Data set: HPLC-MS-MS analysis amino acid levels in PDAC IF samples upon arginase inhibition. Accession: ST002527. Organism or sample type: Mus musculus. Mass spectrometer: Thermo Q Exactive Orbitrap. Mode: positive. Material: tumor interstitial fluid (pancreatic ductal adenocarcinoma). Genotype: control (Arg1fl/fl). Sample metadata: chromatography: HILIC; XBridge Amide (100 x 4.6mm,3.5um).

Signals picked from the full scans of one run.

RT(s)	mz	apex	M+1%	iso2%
354	366.2628	3.8e4	-	-
354	93.0650	3.1e4	-	-
354	356.2790	3.1e4	-	-
354	181.1698	2.5e4	-	-
356	157.1698	1.3e5	-	-
356	161.9926	4.9e4	-	-
356	172.1331	4.7e4	-	-
356	394.2885	3.3e4	-	-
356	444.3314	3.0e4	-	-
356	77.5605	2.6e4	-	-
356	229.1986	2.5e4	-	-
356	290.2688	2.5e4	-	-
357	342.2633	1.6e5	-	-
357	302.3049	1.5e5	23	-
357	442.3519	1.5e5	28	-
357	423.2140	1.2e5	24	-
357	124.0834	7.9e4	-	-
357	279.6465	4.8e4	-	-
357	270.1710	4.7e4	-	-
357	407.2398	3.9e4	-	-
357	488.3582	3.3e4	-	-
357	87.0998	3.1e4	-	-
358	306.1476	3.1e5	15	37
358	423.2287	2.1e5	27	-
358	302.2144	1.7e5	24	-
358	131.0814	1.7e5	-	-
358	77.0378	1.5e5	-	-
358	195.0915	9.4e4	-	-
358	210.6854	6.5e4	-	-
358	213.5651	6.0e4	-	-
358	94.0645	5.4e4	-	-
358	136.1000	2.7e4	-	-
358	284.2943	2.6e4	-	-
358	258.2794	2.6e4	-	-
360	440.3360	2.2e5	21	-
360	119.0598	1.4e5	-	-
360	460.2936	1.3e5	41	-
360	83.0629	8.0e4	-	-
360	288.1599	7.1e4	-	-
360	436.2812	6.9e4	-	-
